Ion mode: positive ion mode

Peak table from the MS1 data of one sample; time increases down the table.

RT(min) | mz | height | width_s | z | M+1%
15.70 | 674.634 | 5.4e1 | 5 | - | -
15.70 | 500.506 | 4.2e1 | 2 | - | -
15.70 | 760.563 | 3.8e1 | 3 | - | -
15.71 | 588.532 | 1.2e2 | 24 | - | -
15.71 | 542.429 | 1.0e2 | 7 | - | -
15.71 | 453.400 | 9.7e1 | 26 | - | -
15.71 | 561.505 | 9.0e1 | 23 | - | -
15.71 | 648.628 | 9.0e1 | 24 | - | -
15.71 | 357.254 | 8.0e1 | 16 | - | -
15.71 | 541.430 | 7.6e1 | 10 | - | -
15.71 | 619.435 | 5.4e1 | 8 | - | -
15.71 | 375.262 | 4.3e1 | 2 | - | -
15.72 | 582.580 | 8.2e1 | 6 | - | -
15.72 | 553.531 | 7.7e1 | 4 | - | -
15.72 | 605.566 | 7.3e1 | 6 | - | -
15.72 | 484.479 | 7.1e1 | 11 | - | -
15.72 | 488.401 | 7.0e1 | 4 | - | -
15.72 | 379.295 | 6.7e1 | 7 | - | -
15.72 | 448.371 | 5.2e1 | 7 | - | -
15.72 | 395.325 | 4.1e1 | 6 | - | -
15.73 | 532.468 | 1.3e2 | 11 | - | -
15.73 | 556.446 | 1.2e2 | 10 | - | -
15.73 | 526.525 | 9.5e1 | 29 | - | -
15.73 | 636.630 | 8.7e1 | 7 | 1 | 61
15.73 | 596.587 | 8.7e1 | 3 | - | -
15.73 | 408.353 | 6.9e1 | 40 | - | -
15.73 | 617.467 | 5.8e1 | 4 | - | -
15.73 | 645.491 | 4.3e1 | 4 | - | -
15.73 | 339.265 | 3.9e1 | 8 | - | -
15.74 | 445.324 | 1.3e2 | 39 | - | -
15.74 | 512.405 | 1.1e2 | 10 | - | -
15.74 | 547.487 | 9.8e1 | 6 | - | -
15.74 | 186.978 | 9.5e1 | 21 | - | -
15.74 | 421.346 | 8.6e1 | 8 | - | -
15.74 | 559.477 | 8.2e1 | 4 | - | -
15.74 | 530.440 | 8.2e1 | 4 | - | -
15.74 | 540.436 | 6.9e1 | 3 | - | -
15.74 | 470.461 | 6.1e1 | 7 | - | -
15.75 | 600.503 | 1.3e2 | 8 | - | -
15.75 | 664.657 | 7.6e1 | 20 | - | -
15.75 | 415.296 | 6.0e1 | 11 | - | -
15.75 | 617.567 | 5.8e1 | 7 | - | -
15.75 | 514.413 | 5.2e1 | 3 | - | -
15.75 | 412.368 | 5.1e1 | 4 | - | -
15.75 | 790.586 | 5.1e1 | 5 | - | -
15.75 | 581.576 | 5.1e1 | 4 | - | -
15.75 | 406.328 | 4.6e1 | 6 | - | -
15.75 | 573.466 | 1.2e2 | 12 | - | -
15.75 | 498.389 | 1.1e2 | 19 | - | -
15.75 | 660.625 | 7.0e1 | 10 | - | -
15.75 | 649.612 | 6.0e1 | 4 | - | -
15.75 | 365.281 | 4.6e1 | 9 | - | -
15.76 | 480.436 | 1.2e2 | 9 | - | -
15.76 | 594.583 | 1.2e2 | 6 | - | -
15.76 | 452.393 | 9.2e1 | 3 | - | -
15.76 | 582.567 | 7.6e1 | 4 | - | -
15.76 | 633.577 | 6.6e1 | 3 | - | -
15.76 | 630.587 | 5.6e1 | 3 | - | -
15.76 | 744.559 | 4.9e1 | 6 | - | -
15.77 | 437.362 | 1.0e2 | 4 | - | -
15.77 | 527.427 | 1.0e2 | 6 | - | -
15.77 | 473.368 | 9.4e1 | 7 | - | -
15.77 | 603.533 | 8.8e1 | 3 | - | -
15.77 | 589.533 | 7.7e1 | 3 | - | -
15.77 | 698.594 | 5.6e1 | 5 | - | -
15.77 | 555.556 | 5.3e1 | 8 | - | -
15.77 | 611.497 | 5.2e1 | 4 | - | -
15.77 | 686.546 | 4.9e1 | 6 | - | -
15.77 | 672.630 | 4.4e1 | 6 | - | -
15.78 | 521.468 | 1.2e2 | 19 | - | -
15.78 | 498.492 | 9.4e1 | 35 | - | -
15.78 | 642.558 | 7.8e1 | 6 | - | -
15.78 | 660.478 | 6.2e1 | 6 | - | -
15.78 | 640.551 | 5.6e1 | 3 | - | -
15.78 | 663.466 | 5.6e1 | 5 | - | -
15.78 | 668.587 | 5.5e1 | 13 | - | -
15.79 | 523.478 | 1.2e2 | 4 | - | -
15.79 | 559.472 | 9.8e1 | 4 | - | -
15.79 | 545.464 | 8.9e1 | 3 | - | -
15.79 | 464.404 | 7.9e1 | 4 | - | -
15.79 | 609.592 | 7.5e1 | 7 | - | -
15.79 | 693.600 | 5.9e1 | 5 | - | -
15.79 | 704.525 | 5.9e1 | 8 | - | -
15.79 | 351.263 | 5.0e1 | 7 | - | -
15.79 | 528.543 | 4.7e1 | 8 | - | -
15.80 | 608.595 | 1.1e2 | 7 | - | -
15.80 | 692.610 | 1.1e2 | 4 | - | -
15.80 | 450.381 | 7.1e1 | 6 | - | -
15.80 | 446.338 | 5.3e1 | 2 | - | -
15.80 | 402.286 | 3.9e1 | 3 | - | -
15.80 | 574.523 | 1.3e2 | 11 | - | -
15.80 | 620.599 | 1.1e2 | 15 | - | -
15.80 | 632.591 | 1.1e2 | 11 | - | -
15.80 | 467.408 | 1.0e2 | 3 | - | -
15.80 | 602.555 | 1.0e2 | 4 | - | -
15.80 | 357.254 | 8.9e1 | 3 | - | -
15.80 | 567.552 | 7.4e1 | 5 | - | -
15.80 | 470.454 | 6.9e1 | 7 | - | -
15.81 | 542.436 | 1.3e2 | 3 | - | -
15.81 | 449.370 | 1.1e2 | 18 | - | -
15.81 | 692.634 | 1.1e2 | 5 | - | -
15.81 | 451.382 | 9.6e1 | 8 | - | -
15.81 | 497.470 | 8.0e1 | 5 | - | -
15.81 | 630.579 | 7.9e1 | 5 | - | -
15.81 | 354.277 | 6.0e1 | 5 | - | -
15.81 | 456.436 | 5.8e1 | 10 | - | -
15.81 | 652.652 | 5.7e1 | 6 | - | -
15.81 | 486.390 | 5.5e1 | 15 | - | -
15.81 | 352.292 | 5.1e1 | 5 | - | -
15.82 | 580.560 | 1.4e2 | 6 | - | -
15.82 | 480.429 | 1.3e2 | 5 | - | -
15.82 | 600.494 | 1.3e2 | 3 | - | -
15.82 | 523.489 | 1.1e2 | 7 | - | -
15.82 | 549.495 | 1.1e2 | 6 | - | -
15.82 | 461.369 | 1.0e2 | 17 | - | -
15.82 | 425.364 | 1.0e2 | 7 | - | -
15.82 | 577.526 | 9.4e1 | 3 | - | -
15.82 | 599.493 | 9.0e1 | 11 | - | -
15.82 | 555.446 | 8.0e1 | 3 | - | -
15.82 | 591.551 | 7.8e1 | 6 | - | -
15.82 | 539.411 | 7.1e1 | 8 | - | -
15.82 | 462.386 | 6.9e1 | 11 | - | -
15.82 | 245.876 | 4.9e1 | 6 | - | -
15.82 | 678.247 | 4.9e1 | 17 | - | -
15.82 | 431.332 | 4.7e1 | 7 | - | -
15.83 | 507.456 | 1.4e2 | 13 | - | -
15.83 | 571.466 | 1.1e2 | 4 | - | -
15.83 | 601.495 | 1.0e2 | 3 | - | -
15.83 | 513.404 | 9.4e1 | 5 | - | -
15.83 | 568.563 | 9.1e1 | 12 | - | -
15.83 | 610.607 | 8.6e1 | 20 | - | -
15.83 | 436.373 | 8.6e1 | 5 | - | -
15.83 | 433.345 | 8.3e1 | 12 | - | -
15.83 | 419.324 | 7.2e1 | 13 | - | -
15.83 | 375.262 | 5.3e1 | 7 | - | -
15.83 | 486.379 | 5.0e1 | 5 | - | -
15.83 | 688.651 | 4.0e1 | 3 | - | -
15.84 | 592.564 | 1.3e2 | 24 | - | -
15.84 | 558.482 | 1.1e2 | 7 | - | -
15.84 | 533.469 | 1.1e2 | 4 | - | -
15.84 | 544.466 | 9.5e1 | 4 | - | -
15.84 | 648.631 | 9.1e1 | 6 | - | -
15.84 | 746.558 | 8.8e1 | 39 | - | -
15.84 | 366.307 | 8.8e1 | 4 | - | -
15.84 | 243.880 | 8.5e1 | 8 | - | -
15.84 | 464.398 | 8.0e1 | 3 | - | -
15.84 | 488.396 | 7.6e1 | 10 | - | -
15.84 | 662.642 | 7.5e1 | 35 | - | -
15.84 | 377.290 | 7.4e1 | 4 | - | -
15.84 | 146.980 | 6.8e1 | 25 | - | -
15.84 | 397.335 | 6.6e1 | 18 | - | -
15.84 | 291.247 | 5.6e1 | 12 | - | -
15.84 | 686.188 | 3.9e1 | 15 | - | -
15.84 | 702.680 | 3.9e1 | 10 | - | -
15.84 | 528.533 | 3.8e1 | 3 | - | -
15.85 | 465.398 | 1.3e2 | 17 | - | -
15.85 | 509.462 | 1.3e2 | 7 | - | -
15.85 | 506.453 | 1.3e2 | 63 | - | -
15.85 | 397.211 | 1.2e2 | 10 | - | -
15.85 | 499.394 | 9.3e1 | 7 | - | -
15.85 | 616.461 | 9.2e1 | 8 | - | -
15.85 | 568.570 | 8.3e1 | 11 | - | -
15.85 | 474.379 | 6.2e1 | 6 | - | -
15.85 | 415.291 | 6.1e1 | 6 | - | -
15.85 | 653.534 | 5.4e1 | 7 | - | -
15.85 | 649.620 | 5.4e1 | 6 | - | -
15.85 | 420.339 | 5.2e1 | 10 | - | -
15.85 | 354.187 | 5.0e1 | 7 | - | -
15.85 | 286.901 | 3.8e1 | 14 | - | -
15.86 | 496.466 | 1.5e2 | 5 | - | -
15.86 | 489.395 | 1.4e2 | 8 | - | -
15.86 | 546.485 | 1.3e2 | 31 | - | -
15.86 | 477.404 | 1.2e2 | 15 | - | -
15.86 | 424.358 | 1.2e2 | 19 | - | -
15.86 | 466.410 | 1.2e2 | 11 | - | -
15.86 | 540.539 | 1.2e2 | 26 | - | -
15.86 | 561.495 | 9.5e1 | 7 | - | -
15.86 | 490.415 | 9.0e1 | 12 | - | -
15.86 | 439.375 | 8.0e1 | 4 | - | -
15.86 | 611.501 | 6.9e1 | 4 | - | -
15.86 | 637.615 | 6.5e1 | 6 | - | -
15.86 | 674.646 | 6.5e1 | 11 | - | -
15.86 | 407.329 | 6.2e1 | 17 | - | -
15.86 | 341.276 | 5.3e1 | 14 | - | -
15.86 | 666.670 | 5.1e1 | 4 | - | -
15.86 | 322.293 | 4.6e1 | 18 | - | -
15.86 | 517.431 | 1.4e2 | 7 | - | -
15.86 | 406.925 | 1.2e2 | 8 | - | -
15.86 | 481.433 | 1.2e2 | 17 | - | -
15.86 | 495.453 | 1.2e2 | 17 | - | -
15.86 | 451.386 | 1.1e2 | 6 | - | -
15.86 | 452.396 | 1.0e2 | 6 | - | -
15.86 | 593.551 | 9.9e1 | 6 | - | -
15.86 | 504.428 | 8.5e1 | 5 | - | -
15.86 | 619.568 | 8.4e1 | 5 | - | -
15.86 | 411.355 | 7.0e1 | 7 | - | -
15.86 | 676.656 | 6.7e1 | 12 | - | -
15.86 | 499.499 | 4.1e1 | 16 | - | -
15.87 | 489.401 | 1.4e2 | 5 | - | -
15.87 | 465.404 | 1.3e2 | 6 | - | -
